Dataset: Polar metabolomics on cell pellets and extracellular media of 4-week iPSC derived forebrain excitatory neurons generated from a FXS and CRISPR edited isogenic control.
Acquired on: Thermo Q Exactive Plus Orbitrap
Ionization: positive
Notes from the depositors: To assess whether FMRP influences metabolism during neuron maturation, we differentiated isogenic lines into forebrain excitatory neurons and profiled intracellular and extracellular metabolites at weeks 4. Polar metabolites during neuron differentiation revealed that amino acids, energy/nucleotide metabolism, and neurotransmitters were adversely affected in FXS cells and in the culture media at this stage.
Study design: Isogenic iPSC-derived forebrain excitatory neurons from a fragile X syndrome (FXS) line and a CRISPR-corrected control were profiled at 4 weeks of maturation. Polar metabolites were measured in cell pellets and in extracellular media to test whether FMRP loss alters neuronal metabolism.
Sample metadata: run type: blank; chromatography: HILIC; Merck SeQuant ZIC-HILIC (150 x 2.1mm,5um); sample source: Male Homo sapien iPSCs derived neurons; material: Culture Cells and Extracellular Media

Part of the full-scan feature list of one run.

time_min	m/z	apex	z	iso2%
14.59	130.050	4.2e4	-	-
14.59	313.176	4.1e4	-	-
14.59	211.097	3.4e4	-	-
14.61	139.018	7.3e5	-	-
14.61	266.080	5.5e4	-	-
14.61	164.921	4.5e4	-	-
14.61	263.146	4.1e4	-	-
14.61	274.994	4.0e4	-	-
14.63	165.102	6.3e4	-	-
14.63	193.109	6.2e4	-	-
14.63	400.244	5.7e4	-	-
14.63	174.149	5.5e4	-	-
14.63	197.129	5.1e4	-	-
14.63	383.218	5.1e4	-	-
14.63	160.116	4.9e4	-	-
14.63	212.128	4.6e4	-	-
14.63	326.280	4.5e4	-	-
14.63	226.180	4.2e4	-	-
14.66	128.090	5.9e4	-	-
14.66	126.077	5.1e4	-	-
14.66	127.062	4.9e4	-	-
14.66	311.269	4.3e4	-	-
14.66	220.206	4.1e4	-	-
14.66	120.102	4.0e4	-	-
14.68	223.955	8.8e4	-	-
14.68	135.067	7.0e4	-	-
14.68	180.113	4.8e4	-	-
14.68	219.983	4.5e4	-	-
14.71	177.113	5.5e4	-	-
14.71	184.108	4.8e4	-	-
14.71	83.050	4.1e4	-	-
14.71	209.165	3.8e4	-	-
14.73	218.896	5.2e4	-	-
14.73	183.102	5.1e4	-	-
14.73	193.122	4.9e4	-	-
14.73	238.180	4.0e4	-	-
14.73	161.082	4.0e4	-	-
14.73	122.970	3.7e4	-	-
14.75	98.080	6.8e4	-	-
14.75	121.076	5.3e4	-	-
14.75	173.092	4.9e4	-	-
14.75	285.200	4.0e4	-	-
14.75	182.081	3.7e4	-	-
14.78	181.122	5.4e4	-	-
14.78	192.102	5.3e4	-	-
14.78	209.139	4.2e4	-	-
14.78	88.051	4.0e4	-	-
14.78	185.129	3.9e4	-	-
14.80	188.093	5.2e4	-	-
14.80	314.269	5.2e4	-	-
14.80	125.091	4.3e4	-	-
14.80	284.206	3.4e4	-	-
14.83	97.077	7.4e5	-	-
14.83	172.112	5.1e4	-	-
14.83	110.097	4.9e4	-	-
14.85	219.989	7.8e4	-	-
14.85	137.107	4.8e4	-	-
14.85	187.144	4.7e4	-	-
14.85	113.046	4.7e4	-	-
14.85	218.955	3.8e4	-	-
14.87	87.056	1.4e5	-	-
14.87	160.965	6.0e4	-	-
14.87	101.035	5.7e4	-	-
14.87	116.082	5.5e4	-	-
14.87	165.113	4.1e4	-	-
14.87	182.118	4.0e4	-	-
14.87	112.059	3.7e4	-	-
14.87	112.062	3.2e4	-	-
14.90	201.160	6.0e4	-	-
14.90	311.269	4.7e4	-	-
14.90	132.150	4.5e4	-	-
14.92	186.124	5.2e4	-	-
14.92	112.040	4.1e4	-	-
14.92	121.973	3.6e4	-	-
14.92	146.118	3.5e4	-	-
14.95	111.067	4.9e4	-	-
14.95	133.101	4.3e4	-	-
14.97	198.001	5.9e4	-	-
14.97	183.975	4.7e4	-	-
14.97	383.217	4.7e4	-	-
14.97	163.108	4.5e4	-	-
14.97	378.901	3.6e4	-	-
14.99	309.227	5.7e4	-	-
14.99	213.149	4.7e4	-	-
15.02	79.042	5.2e4	-	-
15.02	160.902	4.6e4	-	-
15.02	274.057	3.5e4	-	-
15.04	121.084	4.2e4	-	-
15.07	139.018	7.5e5	-	-
15.09	340.268	5.9e4	-	-
15.09	180.138	4.4e4	-	-
15.09	136.112	3.8e4	-	-
15.09	196.133	3.5e4	-	-
15.11	280.984	6.4e4	-	-
15.11	389.345	4.2e4	-	-
15.11	227.201	4.2e4	-	-
15.11	263.146	3.8e4	-	-
15.11	241.216	3.3e4	-	-
15.14	208.170	4.9e4	-	-
15.14	212.033	4.6e4	-	-
15.14	209.190	4.6e4	-	-
15.14	373.321	3.8e4	-	-
15.16	428.276	1.8e5	-	-
15.16	582.273	6.9e4	-	-
15.16	178.036	5.9e4	-	-
15.16	197.092	5.7e4	-	-
15.16	173.092	4.9e4	-	-
15.19	162.076	5.6e4	-	-
15.19	256.984	4.7e4	-	-
15.19	275.091	4.3e4	-	-
15.19	185.129	3.5e4	-	-
15.21	120.066	4.5e5	-	-
15.21	162.113	3.8e5	-	-
15.21	102.067	3.2e5	-	-
15.21	265.112	2.9e5	-	-
15.21	170.081	2.6e5	-	-
15.21	131.082	1.8e5	-	-
15.21	99.067	1.7e5	-	-
15.21	117.066	1.7e5	-	-
15.21	167.090	1.6e5	-	-
15.21	168.069	1.5e5	-	-
15.21	132.077	1.5e5	-	-
15.21	141.077	1.3e5	-	-
15.21	155.093	1.0e5	-	-
15.21	156.991	1.0e5	-	-
15.21	126.103	9.7e4	-	-
15.21	71.069	9.6e4	-	-
15.21	222.099	8.2e4	-	-
15.21	181.108	7.0e4	-	-
15.21	142.061	6.6e4	-	-
15.21	85.040	6.5e4	-	-
15.21	191.093	6.3e4	-	-
15.21	135.067	5.6e4	-	-
15.21	157.989	5.3e4	-	-
15.21	260.072	5.3e4	-	-
15.21	198.128	4.7e4	-	-
15.21	137.107	4.0e4	-	-
15.24	196.126	5.4e4	-	-
15.24	185.117	4.5e4	-	-
15.24	140.021	4.3e4	-	-
15.26	197.129	5.7e4	-	-
15.26	183.113	5.3e4	-	-
15.26	274.994	5.0e4	-	-
15.26	192.138	4.9e4	-	-
15.26	429.279	4.7e4	-	-
15.26	212.106	4.0e4	-	-
15.28	375.937	9.0e4	-	-
15.28	105.070	4.6e4	-	-
15.28	220.206	3.7e4	-	-
15.31	186.124	4.9e4	-	-
15.31	183.975	4.2e4	-	-
15.33	214.099	7.0e4	-	-
15.33	133.086	6.7e4	-	-
15.33	217.950	4.5e4	-	-
15.33	122.970	4.4e4	-	-
15.33	213.094	3.7e4	-	-
15.33	378.875	3.7e4	-	-
15.33	164.921	3.7e4	-	-
15.36	133.076	4.9e4	-	-
15.36	83.050	4.5e4	-	-
15.36	209.165	4.5e4	-	-
15.36	174.149	4.5e4	-	-
15.36	226.904	3.8e4	-	-
15.36	379.968	3.7e4	-	-
15.38	452.881	9.9e4	-	-
15.38	221.017	6.5e4	-	-
15.38	181.097	6.2e4	-	-
15.38	98.080	4.7e4	-	-
15.38	79.042	4.4e4	-	-
15.38	128.090	4.1e4	-	-
15.38	274.057	4.0e4	-	-
15.38	313.176	4.0e4	-	-
15.40	195.975	7.7e4	-	-
15.40	135.081	4.7e4	-	-
15.40	194.154	4.2e4	-	-
15.40	115.076	4.0e4	-	-
15.40	378.901	4.0e4	-	-
15.40	132.150	3.8e4	-	-
15.40	217.191	3.8e4	-	-
15.43	107.086	4.6e4	-	-
15.43	126.078	3.8e4	-	-
15.43	285.200	3.6e4	-	-
15.45	351.937	6.4e4	-	-
15.45	185.184	4.5e4	-	-
15.48	140.021	4.8e4	-	-
15.48	85.040	4.6e4	-	-
15.48	235.181	4.5e4	-	-
15.48	244.902	4.0e4	-	-
15.48	145.986	4.0e4	-	-
15.48	112.062	3.9e4	-	-
15.48	181.109	3.9e4	-	-
15.48	392.287	3.6e4	-	-
15.50	600.283	5.7e4	-	-
15.50	200.128	4.9e4	-	-
15.50	185.117	4.7e4	-	-
15.50	238.180	4.5e4	-	-
15.50	286.311	3.7e4	-	-
15.50	284.927	3.4e4	-	-
15.53	127.062	5.6e4	-	-
15.53	388.181	4.2e4	-	-
